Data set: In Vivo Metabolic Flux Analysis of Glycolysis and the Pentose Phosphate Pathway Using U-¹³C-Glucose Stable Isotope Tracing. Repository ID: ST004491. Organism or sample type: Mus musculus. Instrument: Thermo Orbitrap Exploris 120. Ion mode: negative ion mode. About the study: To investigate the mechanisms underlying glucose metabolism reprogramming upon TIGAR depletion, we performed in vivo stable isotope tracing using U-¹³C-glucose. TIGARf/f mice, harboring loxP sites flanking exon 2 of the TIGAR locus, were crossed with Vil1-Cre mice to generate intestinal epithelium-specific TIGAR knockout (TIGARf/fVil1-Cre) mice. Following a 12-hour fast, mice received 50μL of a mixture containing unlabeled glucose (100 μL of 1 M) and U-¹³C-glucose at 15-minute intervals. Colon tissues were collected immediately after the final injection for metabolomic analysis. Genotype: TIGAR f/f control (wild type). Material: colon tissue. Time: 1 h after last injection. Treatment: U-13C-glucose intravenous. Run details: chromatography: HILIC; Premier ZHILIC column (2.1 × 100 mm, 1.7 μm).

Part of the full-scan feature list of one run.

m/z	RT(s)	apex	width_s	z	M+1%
528.2732	28	6.1e6	6	1	31
835.5330	28	1.7e6	6	1	44
583.3811	28	1.0e7	5	1	21
293.1758	28	4.0e6	2	1	22
215.0020	29	2.2e6	2	-	-
134.8947	29	1.9e6	5	-	-
236.1054	29	1.8e6	2	1	14
788.5447	29	1.8e6	7	-	-
538.3514	29	1.7e6	6	1	28
582.3777	29	3.2e7	5	-	-
580.3620	30	1.4e7	5	-	-
555.2728	30	6.1e6	6	1	34
508.3409	30	2.8e6	5	-	-
507.2729	30	2.0e6	5	1	30
857.5183	30	1.7e6	6	1	53
533.2886	30	1.6e6	5	1	27
509.2886	30	2.3e6	5	1	29
157.1234	30	2.0e6	1	-	-
531.2728	30	1.8e6	5	-	-
333.2072	30	2.3e6	4	1	24
568.3620	30	2.1e6	5	1	34
157.1234	30	5.5e6	2	1	9
187.0070	31	4.1e7	1	1	7
555.3497	31	2.8e7	4	-	-
581.3655	31	4.6e6	5	-	-
578.3463	31	4.6e6	5	1	32
213.1496	31	1.6e6	2	1	11
537.3311	31	4.6e6	5	1	30
554.3463	32	1.0e8	5	-	-
483.2728	32	1.2e7	4	1	26
556.3524	32	5.7e6	4	1	23
540.3307	32	4.1e6	3	1	25
506.3252	32	2.9e6	4	1	27
480.3095	32	4.4e7	3	1	27
436.2833	32	2.7e7	3	1	23
462.2990	32	1.6e7	4	1	25
552.3308	32	5.8e6	4	1	32
464.3146	32	3.9e6	5	1	24
504.3097	32	2.2e6	4	1	30
460.2834	32	2.1e6	3	1	26
524.2788	32	1.7e6	3	1	32
478.2939	32	3.8e7	3	1	26
471.3116	32	7.2e6	2	1	33
209.1547	32	5.2e6	2	1	14
500.2783	32	4.1e6	3	1	28
526.3152	32	3.7e6	2	1	29
476.2782	32	3.7e6	2	1	24
389.2697	32	3.6e6	2	1	25
253.1446	32	3.0e6	2	1	16
466.2940	32	2.0e6	2	1	27
452.2783	33	2.7e7	2	1	22
351.2177	33	3.4e6	2	1	21
315.1967	33	2.2e6	2	1	21
221.0819	33	2.1e6	1	-	-
438.2990	33	1.8e6	2	1	25
391.2853	33	7.6e7	2	1	26
172.9914	33	3.7e7	2	1	7
450.2626	33	3.9e6	3	1	20
93.0345	33	2.0e6	1	-	-
886.6176	33	1.7e6	2	1	63
524.2994	33	6.6e6	36	1	26
783.5782	33	2.0e6	1	1	50
188.0387	34	4.1e6	3	1	7
242.1762	34	3.2e6	3	1	14
111.0200	48	1.4e7	1	1	7
111.0200	50	1.7e7	3	-	-
212.0023	60	2.4e6	2	1	9
134.0472	65	4.2e6	1	-	-
183.0663	65	2.4e6	4	1	10
134.0472	67	1.3e7	3	1	6
266.0895	68	7.2e6	4	1	12
302.0662	68	4.3e6	4	1	11
326.1107	68	1.8e6	4	1	15
674.3770	68	1.7e6	4	1	33
407.2803	70	8.2e6	11	1	26
279.0390	78	7.0e6	4	1	10
243.0622	78	2.4e7	3	1	10
200.0564	78	3.4e6	3	1	10
306.0579	78	2.4e6	5	1	11
116.9286	78	1.8e6	28	-	-
126.9051	79	1.7e6	2	-	-
194.0129	79	2.5e6	5	1	9
135.0312	80	2.8e7	1	1	6
293.0517	80	2.6e6	4	1	12
217.0217	80	2.2e6	4	1	7
135.0313	80	2.7e7	3	1	6
201.0255	88	2.9e6	8	-	-
201.0255	90	3.0e6	4	-	-
209.9490	92	2.8e7	2	1	1
243.8993	92	2.2e7	2	1	1
198.9043	92	8.3e6	2	1	0
244.8971	92	7.5e6	2	1	6
210.9498	92	3.5e6	2	1	15
225.9266	92	2.7e6	2	-	-
146.9660	93	1.8e6	4	-	-
146.9660	93	1.6e6	2	-	-
217.0031	101	1.7e6	64	-	-
136.0074	103	4.4e6	1	-	-
163.0183	104	6.7e6	3	1	5
136.0074	104	5.5e6	2	1	4
250.9514	106	1.6e6	4	1	5
151.0261	106	3.9e7	3	1	7
108.0203	106	2.1e6	2	1	4
267.0735	110	4.1e7	3	1	12
557.1361	110	1.7e6	3	1	23
573.1102	110	1.6e6	3	1	24
535.1543	111	2.7e6	3	1	25
164.0717	119	4.0e6	4	1	11
130.0873	126	2.0e7	1	1	0
130.0874	127	2.6e7	2	1	0
364.2817	127	2.0e6	2	1	19
131.0907	127	1.7e6	2	1	3
243.0623	128	2.5e6	3	1	11
166.0180	137	7.8e6	2	1	6
130.0874	138	4.4e6	2	1	6
203.0826	138	2.1e6	4	1	12
130.0874	139	3.5e6	2	-	-
157.0367	140	1.6e6	3	1	5
201.0255	144	5.2e6	37	-	-
129.0194	146	3.4e6	1	-	-
191.0198	147	2.0e6	2	-	-
129.0194	148	7.0e6	2	1	6
191.0197	148	2.5e6	2	1	7
201.0255	148	6.2e6	13	1	13
282.0844	149	2.0e6	3	1	12
152.0023	150	3.3e7	3	1	3
89.0244	156	3.9e6	1	-	-
218.1034	157	3.8e6	3	1	9
90.0277	157	7.7e6	1	-	-
92.0344	158	2.2e7	2	1	0
89.0244	158	1.1e8	1	1	11
89.0244	158	1.1e8	1	1	11
187.0419	158	2.0e7	3	1	21
190.0520	158	8.5e6	3	1	11
186.0456	158	5.2e6	2	1	20
189.0556	158	2.2e6	3	1	11
89.0244	158	1.1e8	1	1	11
92.0344	158	2.8e7	1	1	0
221.0123	158	2.7e6	2	1	22
90.0277	159	1.2e7	1	1	7
89.0244	159	9.5e7	2	1	8
92.0345	159	2.4e7	2	-	-
254.9816	160	4.2e6	3	1	7
89.0244	161	3.3e7	2	-	-
201.0255	165	6.4e6	12	-	-
89.0244	166	5.7e6	2	-	-
116.0717	171	3.3e6	1	-	-
139.9846	171	1.6e6	2	1	3
116.0717	172	3.6e6	3	1	6
89.0244	172	3.4e6	2	-	-
89.0244	176	2.4e6	1	-	-
206.0459	177	2.6e6	2	1	12
89.0244	178	2.4e6	4	1	11
189.0405	179	4.0e6	3	1	9
89.0244	180	2.4e6	1	-	-
114.0561	180	1.8e6	1	-	-
114.0561	182	2.9e6	3	1	9
89.0244	182	2.3e6	5	1	10
180.0666	186	2.9e6	3	1	10
89.0244	186	2.0e6	2	-	-
89.0244	188	1.9e6	3	1	10
89.0244	192	1.8e6	3	-	-
136.8917	194	4.4e6	1	-	-
182.9300	194	4.1e6	1	-	-
209.9490	194	8.8e6	1	1	11
128.0353	194	3.6e6	1	1	11
170.8332	194	2.5e6	3	1	5
135.8948	194	2.2e6	1	-	-
134.8947	195	2.0e7	5	-	-
136.8917	195	6.1e6	5	-	-
168.8362	195	1.6e6	3	-	-
163.8403	195	2.1e7	4	1	0
162.8425	195	2.0e7	3	1	1
155.9111	195	4.4e6	2	1	16
217.0830	195	3.7e6	2	-	-
92.9280	195	4.1e6	4	-	-
194.9058	195	3.7e6	1	-	-
94.9251	195	3.0e6	2	-	-
166.8366	195	2.6e6	4	-	-
130.8893	195	3.2e6	8	-	-
167.0210	195	2.0e6	3	1	9
128.8922	196	2.9e6	8	-	-
322.1144	196	3.2e6	3	1	20
337.0443	197	5.0e6	3	1	12
80.9652	198	1.7e6	4	-	-
134.8948	200	1.4e7	2	-	-
89.0244	200	2.4e6	4	-	-
94.9251	200	2.3e6	2	-	-
136.8917	201	4.7e6	2	-	-
276.9316	201	2.8e6	8	-	-
94.9251	202	2.6e6	2	-	-
130.8893	203	3.0e6	1	1	13
92.9280	203	4.8e6	5	-	-
194.9058	203	4.4e6	2	-	-
94.9251	203	3.5e6	1	-	-
232.9247	203	2.0e6	4	-	-
164.8392	203	2.2e7	2	1	1
165.8373	203	2.0e7	4	-	-
134.8947	203	1.9e7	3	-	-
167.8344	203	6.7e6	5	1	13
